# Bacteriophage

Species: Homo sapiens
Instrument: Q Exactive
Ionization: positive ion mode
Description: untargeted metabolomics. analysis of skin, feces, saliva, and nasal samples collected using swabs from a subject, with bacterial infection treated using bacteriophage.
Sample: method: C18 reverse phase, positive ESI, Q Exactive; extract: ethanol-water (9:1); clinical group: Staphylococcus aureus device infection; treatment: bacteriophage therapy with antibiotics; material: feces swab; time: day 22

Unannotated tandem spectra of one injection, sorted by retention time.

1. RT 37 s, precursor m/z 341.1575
50.9111 6
169.8977 7
213.9834 8
254.0150 8
263.9677 8
323.1461 12
323.7970 8
341.1576 100

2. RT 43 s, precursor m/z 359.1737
141.0229 6
161.8914 6
193.8223 6
199.0642 55
217.0750 100
219.1713 6
235.0855 15
271.1205 7
317.1314 5
323.1514 8
341.1641 22

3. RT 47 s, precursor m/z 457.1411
161.0594 6
199.0643 16
217.0754 24
245.0697 9
279.0301 15
294.7122 6
297.0336 100
315.0429 44
381.1252 10

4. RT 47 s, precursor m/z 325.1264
311.9205 7
325.1258 100

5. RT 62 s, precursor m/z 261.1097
62.9823 6
98.9755 14
116.9862 18
134.9965 9
153.0908 9
173.0494 8
203.0593 8
212.1841 6
215.0595 35
233.0704 18
243.0564 10
261.1089 100

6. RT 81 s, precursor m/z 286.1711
50.0032 5
179.2252 8
244.9750 19
268.1616 13
274.1973 7
286.1712 100

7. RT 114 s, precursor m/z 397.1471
234.0871 18
235.0936 7
237.9538 6
397.1445 100

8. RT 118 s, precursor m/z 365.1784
60.9992 2
74.1074 2
298.3688 2
347.1682 100
365.1792 92

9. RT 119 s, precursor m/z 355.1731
337.1620 7
355.1734 100

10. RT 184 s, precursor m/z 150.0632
95.0489 1
96.0523 2
105.0333 24
106.0366 81
150.0628 100

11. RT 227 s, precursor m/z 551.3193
104.1072 5
132.8473 5
179.0021 9
184.0725 7
191.0597 5
197.0125 65
215.0229 33
237.0449 5
273.1001 12
277.0762 5
291.1138 10
295.0857 100
296.0893 7
313.0543 33
313.0930 32
331.0624 68
335.1477 7
371.2590 10
399.1117 8
493.2757 8
515.1959 14
551.3177 40

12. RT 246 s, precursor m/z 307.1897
67.0547 5
71.0857 9
79.0544 6
81.0701 7
93.0699 8
95.0494 7
95.0858 7
99.0805 5
107.0856 7
109.0649 6
121.0648 6
123.0804 6
137.0962 6
163.1115 5
191.1063 7
193.1222 15
205.1227 5
243.1750 5
261.1849 6
271.1690 8
289.1806 23
307.1888 100
